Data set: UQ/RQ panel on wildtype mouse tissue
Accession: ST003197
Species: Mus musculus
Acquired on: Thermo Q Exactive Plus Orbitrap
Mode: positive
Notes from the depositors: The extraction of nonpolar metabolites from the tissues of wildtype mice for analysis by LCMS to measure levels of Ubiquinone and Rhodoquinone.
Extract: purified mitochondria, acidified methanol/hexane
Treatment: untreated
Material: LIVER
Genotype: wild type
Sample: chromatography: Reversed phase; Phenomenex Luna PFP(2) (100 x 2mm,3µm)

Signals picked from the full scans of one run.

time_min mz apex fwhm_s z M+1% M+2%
4.66 924.269 2.6e5 3 1 91 85
4.66 778.688 1.1e5 5 1 49 -
4.66 834.579 1.0e5 4 - - -
4.66 679.451 8.7e4 3 - - -
4.66 935.734 7.2e4 4 - - -
4.66 922.744 6.9e4 16 1 91 -
4.66 629.569 6.2e4 4 - - -
4.67 906.713 1.4e5 7 1 75 35
4.67 696.473 9.6e4 3 - - -
4.67 872.719 8.5e4 4 1 56 -
4.68 623.386 5.4e5 3 1 40 13
4.68 752.526 2.6e5 7 1 27 -
4.68 837.573 2.6e5 5 - - -
4.68 724.507 1.4e5 3 - - -
4.68 892.692 1.3e5 6 - - -
4.68 676.612 8.4e4 5 1 48 -
4.68 613.611 6.0e4 6 - - -
4.68 766.535 6.0e4 7 1 52 -
4.69 766.376 1.2e5 4 1 60 -
4.69 691.910 1.1e5 3 - - -
4.69 706.499 1.1e5 5 1 41 -
4.69 775.557 9.5e4 7 - - -
4.69 920.726 9.3e4 12 - - -
4.69 809.364 9.0e4 5 1 68 -
4.69 721.503 8.2e4 5 - - -
4.69 835.568 7.3e4 11 - - -
4.69 980.799 6.8e4 5 - - -
4.69 782.552 6.2e4 7 - - -
4.70 663.454 8.2e7 4 1 46 11
4.70 680.479 2.4e7 4 1 46 12
4.70 708.510 1.1e7 6 1 49 13
4.70 685.434 5.4e6 4 1 47 12
4.70 736.541 5.1e6 5 1 52 14
4.70 701.408 2.9e6 4 1 46 18
4.70 607.391 2.8e6 4 1 42 10
4.70 726.460 8.1e5 4 1 56 16
4.70 792.600 5.8e5 4 1 59 13
4.70 663.219 5.5e5 4 1 48 -
4.70 663.688 5.4e5 4 1 47 -
4.70 732.939 4.1e5 2 1 56 -
4.70 807.405 2.8e5 4 - - -
4.70 975.767 2.6e5 5 1 73 33
4.70 663.755 2.0e5 4 1 46 -
4.70 808.398 2.0e5 4 - - -
4.70 806.401 1.9e5 4 - - -
4.70 663.152 1.6e5 4 1 47 -
4.70 680.724 1.4e5 4 1 56 -
4.70 704.405 1.3e5 4 - - -
4.70 796.376 1.1e5 4 - - -
4.70 663.088 9.9e4 3 - - -
4.70 688.434 9.0e4 4 - - -
4.70 648.421 8.8e4 3 1 63 -
4.70 776.559 8.3e4 7 1 51 -
4.70 806.570 7.7e4 7 - - -
4.70 681.240 7.0e4 4 - - -
4.70 681.676 6.4e4 4 - - -
4.71 762.556 6.6e5 6 1 55 -
4.71 836.571 3.7e5 5 - - -
4.71 722.516 2.5e5 6 1 46 -
4.71 797.377 2.3e5 5 - - -
4.71 798.365 1.8e5 4 1 63 36
4.71 838.573 9.5e4 5 - - -
4.71 708.768 7.0e4 6 1 51 -
4.71 753.955 6.7e4 2 - - -
4.71 752.948 6.3e4 2 - - -
4.72 750.521 1.4e6 6 1 51 -
4.72 814.638 1.6e5 4 - - -
4.72 893.699 1.4e5 5 - - -
4.72 819.590 1.3e5 5 - - -
4.72 774.560 1.2e5 6 - - -
4.72 734.649 8.3e4 5 1 45 -
4.73 731.489 5.6e5 7 1 47 -
4.73 833.591 1.8e5 7 - - -
4.73 861.622 1.1e5 7 - - -
4.73 614.627 9.8e4 5 - - -
4.73 921.729 9.5e4 8 - - -
4.73 815.653 8.2e4 8 - - -
4.74 936.770 1.3e5 4 - - -
4.74 634.453 6.5e4 22 - - -
4.74 934.732 6.4e4 9 - - -
4.75 632.578 1.7e5 4 1 47 -
4.75 600.559 7.8e4 3 - - -
4.76 690.632 1.3e5 4 1 51 -
4.76 658.604 7.8e4 4 1 55 -
4.77 761.585 1.7e5 7 - - -
4.77 756.642 1.1e5 5 1 74 -
4.78 893.718 1.2e5 3 - - -
4.78 748.682 8.9e4 5 - - -
4.78 638.569 7.8e4 4 - - -
4.78 786.600 7.5e4 84 - - -
4.78 758.553 7.4e4 4 - - -
4.78 608.506 6.8e4 4 1 41 -
4.79 646.614 2.2e6 4 1 47 12
4.79 628.604 2.0e6 3 1 46 13
4.79 602.588 1.8e6 6 1 41 -
4.79 642.583 5.1e5 5 - - -
4.79 666.641 1.3e5 6 1 46 -
4.79 921.739 1.1e5 6 - - -
4.79 615.581 1.0e5 10 - - -
4.79 941.726 6.5e4 6 - - -
4.79 828.662 6.3e4 4 - - -
4.79 867.699 6.0e4 15 1 71 -
4.79 633.484 5.9e4 4 - - -
4.80 668.596 7.3e5 3 1 46 -
4.80 616.576 9.2e4 6 - - -
4.80 684.577 7.9e4 4 - - -
4.82 848.736 8.8e4 2 1 57 -
4.82 614.574 5.9e4 3 - - -
4.83 620.599 1.8e6 6 1 45 11
4.83 624.605 6.6e4 10 1 38 -
4.83 713.491 6.5e4 5 - - -
4.84 842.680 6.7e4 9 1 69 37
4.86 704.643 1.2e5 5 1 54 25
4.86 790.656 9.6e4 3 1 52 -
4.86 795.608 8.9e4 4 - - -
4.86 770.598 7.5e4 4 - - -
4.86 640.627 6.6e4 4 - - -
4.87 764.641 1.2e5 4 1 59 -
4.92 998.290 1.9e5 3 1 75 -
4.93 634.615 6.2e5 6 1 46 18
4.93 616.602 4.1e5 6 1 46 12
4.93 660.615 1.6e5 5 1 46 17
4.93 656.601 1.2e5 6 1 43 13
4.96 626.460 9.1e4 3 1 53 -
4.97 608.600 5.6e5 5 1 47 -
4.97 750.407 1.2e5 3 1 48 51
4.98 610.626 6.7e5 15 1 42 -
4.98 917.713 5.9e4 2 - - -
4.99 652.638 9.9e4 15 1 45 50
5.00 610.186 2.7e6 4 1 59 44
5.00 631.114 1.5e5 3 1 56 55
5.01 638.660 1.4e5 16 1 47 -
5.02 745.597 9.5e4 4 - - -
5.02 642.605 6.7e4 4 1 55 -
5.03 603.523 3.6e5 15 1 36 -
5.03 766.659 1.4e5 6 1 55 30
5.03 771.610 1.4e5 5 1 68 -
5.03 797.634 1.1e5 7 1 61 -
5.03 792.675 1.0e5 4 1 55 -
5.03 740.644 8.7e4 5 1 69 24
5.03 674.631 6.7e4 5 1 55 -
5.04 648.630 5.1e6 5 1 46 12
5.04 612.614 2.5e5 14 1 43 -
5.04 686.584 1.5e5 3 1 54 -
5.04 741.525 1.2e5 6 - - -
5.04 742.524 1.1e5 5 1 66 -
5.04 740.524 9.0e4 6 - - -
5.04 751.549 7.1e4 6 - - -
5.05 630.619 3.5e6 5 1 48 12
5.05 670.611 9.9e5 6 1 46 11
5.05 909.702 9.3e4 12 1 65 -
5.06 883.691 6.5e4 23 1 78 -
5.06 935.716 6.4e4 17 1 63 -
5.07 632.504 1.2e5 4 1 41 -
5.08 796.651 7.1e4 4 - - -
5.09 725.536 6.7e4 8 - - -
5.09 660.577 6.0e4 5 - - -
5.10 622.614 5.1e6 5 1 46 11
5.10 604.604 4.0e6 6 1 44 11
5.10 644.595 9.6e5 5 1 46 11
5.10 715.508 8.0e4 7 - - -
5.10 716.511 7.8e4 5 1 59 42
5.11 941.730 8.4e4 9 1 68 60
5.11 940.742 7.9e4 7 - - -
5.12 794.694 8.1e4 4 1 38 -
5.12 912.731 6.1e4 16 1 88 -
5.14 774.505 1.7e5 4 1 52 -
5.14 744.594 1.5e5 4 1 61 -
5.14 971.712 6.7e4 5 1 66 -
5.15 966.755 1.5e5 6 1 71 32
5.15 727.564 1.1e5 4 1 61 24
5.15 867.696 7.0e4 26 1 62 -
5.15 749.547 6.3e4 4 - - -
5.16 685.434 1.0e5 16 - - -
5.16 894.712 6.8e4 29 - - -
5.18 992.770 2.6e5 3 1 68 30
5.18 997.726 7.8e4 4 - - -
5.25 916.737 1.2e5 7 1 85 -
5.26 911.717 8.3e4 41 - - -
5.27 636.630 1.5e6 6 1 48 -
5.27 618.620 1.0e6 6 1 46 11
5.27 942.754 2.3e5 6 1 75 -
5.27 947.709 7.9e4 7 1 62 54
5.28 658.611 2.0e5 6 1 53 15
5.28 963.678 7.6e4 7 1 60 -
5.29 921.717 9.1e4 6 1 57 -
5.30 638.653 3.0e5 15 1 36 -
5.34 705.132 9.1e4 4 1 63 57
5.35 684.204 1.4e6 5 1 67 52
5.35 615.580 9.4e5 12 1 44 11
5.35 738.623 1.1e5 4 1 67 -
5.37 793.613 1.6e5 4 - - -
5.37 794.616 1.5e5 4 1 44 -
5.37 890.792 6.3e4 6 - - -
5.38 631.548 1.1e5 12 - - -
5.38 918.720 6.6e4 12 - - -
5.41 628.376 2.2e5 5 1 44 11
5.41 685.431 1.0e5 26 - - -
5.41 869.716 8.5e4 14 1 65 45
5.41 891.680 8.0e4 10 - - -
5.42 909.690 7.0e4 27 1 67 -
5.43 994.787 1.4e5 5 1 65 41
5.43 614.626 1.3e5 14 - - -
5.43 608.638 7.7e4 4 1 45 -
5.43 743.539 7.4e4 7 - - -
5.43 744.541 6.8e4 9 1 59 54
5.44 650.646 3.1e6 7 1 48 12
5.44 632.635 2.1e6 7 1 48 12
5.44 672.627 4.1e5 6 1 49 13
5.44 968.772 1.8e5 9 1 75 -
5.44 989.696 1.2e5 7 1 70 38
5.44 973.729 1.1e5 6 1 66 -
5.44 913.684 6.8e4 4 - - -
5.47 699.598 1.8e5 5 1 48 19
5.47 721.582 1.2e5 4 1 30 -
5.47 867.707 6.7e4 14 1 54 -
5.47 972.778 5.9e4 11 - - -
5.50 918.755 4.7e5 6 1 70 29
5.50 944.770 3.1e5 6 1 66 39
5.50 923.713 2.3e5 7 1 62 30
5.50 892.735 2.2e5 6 1 79 -
5.50 939.679 2.1e5 7 1 71 -
5.50 965.695 1.5e5 6 1 68 -
5.50 949.724 1.4e5 8 1 66 30
5.50 897.701 1.2e5 5 1 63 -
5.50 913.661 1.2e5 5 - - -
5.50 914.652 6.2e4 4 - - -
5.53 758.569 6.5e4 93 - - -
5.55 868.580 8.5e4 5 - - -
5.56 833.583 1.2e5 5 1 75 41
5.57 812.656 2.8e5 5 1 59 20
5.57 842.572 2.8e5 5 1 55 28
5.57 795.630 2.3e5 4 1 58 20
5.57 817.609 1.4e5 4 1 63 24
5.61 991.715 7.4e4 5 1 72 33
5.62 970.787 1.8e5 5 1 71 -
5.62 975.741 7.6e4 6 1 75 -
5.66 664.659 1.5e5 7 1 51 -
5.66 646.653 8.9e4 7 1 50 -
5.67 906.759 6.3e4 5 1 67 -
5.68 871.743 7.0e4 9 - - -
5.70 615.586 7.5e4 73 - - -
5.70 867.696 6.2e4 14 - - -
5.72 868.737 1.3e5 14 1 82 -
5.78 894.755 4.1e5 10 1 74 -
5.79 899.710 2.0e5 9 1 62 -
5.81 915.682 2.0e5 10 - - -
5.83 946.787 3.5e5 6 1 65 -
5.84 967.714 2.6e5 6 1 68 34
5.84 951.741 2.2e5 6 1 70 30
5.84 916.680 1.3e5 10 - - -
5.85 941.699 8.5e5 6 1 64 33
5.86 920.771 1.1e6 7 1 67 26
5.86 925.726 8.1e5 6 1 67 26
5.86 983.681 8.1e4 7 1 65 59
5.91 913.719 5.9e4 17 - - -
5.92 865.664 7.6e4 10 - - -
5.94 849.694 6.4e4 9 1 64 -
5.95 844.741 1.2e5 8 1 58 -
5.99 870.755 3.2e5 10 1 59 26
5.99 875.708 1.8e5 10 1 61 22
6.00 758.222 1.0e6 7 1 73 59
6.04 891.680 2.4e5 10 1 60 -
6.04 685.430 1.0e5 20 - - -
6.04 920.724 6.9e4 2 - - -
6.04 933.678 6.2e4 13 - - -
6.05 969.722 6.0e4 6 - - -
6.16 896.769 2.7e5 22 - - -
6.17 639.573 6.4e4 12 - - -
6.19 612.557 1.2e5 11 - - -
6.19 664.594 8.8e4 20 - - -
6.20 638.570 1.5e5 12 - - -
6.21 692.618 2.5e5 18 - - -
6.21 917.699 2.2e5 11 1 59 -
6.21 897.772 1.9e5 21 - - -
6.21 901.726 1.6e5 12 1 66 -
6.21 626.576 7.5e4 26 - - -
6.21 652.585 6.8e4 22 - - -
6.24 640.588 5.1e5 28 1 44 12
6.24 666.604 4.8e5 32 1 45 -
6.24 693.622 1.3e5 17 - - -
6.25 694.634 2.9e5 42 1 47 -
6.25 654.606 1.1e5 39 - - -
6.26 948.803 2.5e5 8 1 73 -
6.26 611.577 6.0e4 12 - - -
6.27 953.756 1.8e5 7 1 68 -
6.27 969.729 1.7e5 8 1 73 41
6.28 722.505 6.4e4 250 - - -
6.29 950.815 1.3e5 10 - - -
6.30 922.787 9.7e5 7 1 67 27
6.30 943.715 8.7e5 6 1 68 32
6.30 927.741 7.9e5 7 1 69 26
6.30 985.697 7.7e4 7 1 64 55
6.30 951.830 6.5e4 9 1 40 -
6.31 685.422 6.4e4 4 - - -
6.32 634.454 6.8e4 279 - - -
6.33 668.620 5.8e5 43 1 43 -
6.33 610.573 1.3e5 7 - - -
6.33 680.618 7.8e4 38 - - -
6.33 897.760 7.6e4 6 - - -
6.36 612.608 9.7e4 10 1 41 -
6.37 898.787 2.4e5 11 1 64 -
6.38 903.741 2.8e5 9 1 63 22
6.40 877.726 7.0e5 7 1 58 -
6.40 893.701 6.1e5 9 1 60 36
6.40 872.772 5.8e5 9 1 62 27
6.40 867.684 2.5e5 7 1 55 -
6.40 851.711 2.5e5 7 1 62 22
6.40 919.715 2.4e5 12 1 61 -
6.40 846.756 2.3e5 7 1 60 24
6.40 879.748 1.3e5 7 - - -
6.40 935.693 7.4e4 15 1 56 57
6.45 610.574 1.1e5 4 - - -
6.48 620.438 8.5e4 289 - - -
6.48 670.626 7.0e4 42 - - -
6.54 682.635 9.1e4 42 1 48 -
6.54 879.628 7.8e4 19 - - -
6.57 924.805 3.2e5 9 1 66 28
6.57 929.759 2.1e5 9 1 71 24
6.58 945.731 2.6e5 9 1 59 29
6.60 950.824 8.9e4 15 1 69 -
6.62 971.745 6.3e4 16 1 83 -
6.62 955.774 6.1e4 15 1 68 -
6.70 639.610 8.9e4 36 - - -
6.70 685.433 7.5e4 18 - - -
6.73 638.607 2.1e5 34 - - -
6.76 697.654 1.9e5 35 - - -
6.80 696.651 4.2e5 35 - - -
6.81 612.610 1.3e5 98 1 45 -
6.86 900.806 1.8e5 10 1 63 -
6.87 905.760 3.3e5 8 1 63 -
6.88 921.731 2.6e5 10 1 61 -
6.88 907.779 7.1e4 7 - - -
6.90 879.750 1.1e6 7 1 62 19
6.90 895.716 8.0e5 9 1 59 29
6.90 874.788 6.0e5 9 1 61 26
6.90 902.822 8.7e4 12 1 50 -
6.93 853.728 2.8e5 9 1 55 18
6.93 848.773 1.4e5 10 1 58 25
6.94 869.701 2.2e5 10 1 61 27
6.94 937.705 7.7e4 15 1 69 -
6.95 832.242 5.9e5 8 1 77 68
6.95 667.643 7.8e4 23 - - -
6.96 911.703 6.1e4 50 1 60 56
6.99 666.639 1.6e5 24 - - -
7.13 685.436 7.3e4 28 - - -
7.18 909.691 6.5e4 87 - - -
7.20 615.573 6.3e4 7 - - -
7.26 615.585 6.0e4 4 - - -
7.42 923.749 1.9e5 13 1 62 -
7.43 902.823 1.3e5 10 1 60 -
7.45 907.781 2.3e5 9 1 70 -
7.50 881.760 6.3e5 10 1 63 18
7.51 897.732 5.3e5 10 1 63 27
7.51 876.803 3.0e5 10 1 61 -
7.59 855.746 1.2e5 10 1 60 17
7.62 850.791 6.6e4 10 1 63 17
7.65 871.718 1.0e5 11 - - -
7.72 615.586 6.1e4 28 - - -
7.87 615.574 7.3e4 17 - - -
7.98 909.686 6.2e4 37 1 63 -
8.06 615.586 6.5e4 2 - - -
8.14 615.587 6.1e4 1 - - -
8.17 906.261 1.9e5 14 1 91 -
8.17 909.261 9.4e4 13 1 54 -
8.18 908.260 1.6e5 14 - - -
8.23 615.573 6.7e4 1 - - -
8.26 615.586 6.6e4 4 - - -
8.30 925.767 9.1e4 12 1 54 32
8.30 615.574 6.5e4 4 - - -
8.33 615.586 6.4e4 4 - - -
8.38 615.574 6.7e4 5 - - -
8.44 615.586 6.4e4 1 - - -
9.50 909.694 6.4e4 59 - - -
9.56 685.436 7.7e4 128 - - -
9.70 615.575 1.1e5 76 - - -
9.70 610.629 6.2e4 2 - - -
9.70 828.545 6.0e4 2 - - -
9.71 833.593 7.4e4 3 - - -
9.71 937.536 6.4e4 4 - - -
9.71 863.496 1.2e5 4 1 60 35
9.71 738.509 8.6e5 6 1 46 -
9.71 770.569 2.7e5 9 - - -
9.71 812.626 2.0e5 2 1 33 -
9.71 836.620 1.8e5 2 - - -
9.71 887.508 1.1e5 2 1 77 -
9.71 795.428 1.0e5 3 1 49 -
9.71 794.579 7.8e4 3 - - -
9.71 776.526 7.3e4 6 1 55 -
9.71 901.507 6.5e4 2 - - -
9.72 913.526 6.8e4 3 - - -
9.72 889.527 1.0e5 3 - - -
9.72 862.489 9.1e4 3 - - -
9.73 970.362 1.0e5 3 1 70 -
9.75 905.477 6.1e4 1 - - -
9.75 823.438 1.5e5 4 1 51 30
9.75 879.488 1.2e5 3 1 83 -
9.75 861.473 1.1e5 5 - - -
9.75 894.466 8.9e4 5 - - -
9.75 866.457 7.9e4 11 - - -
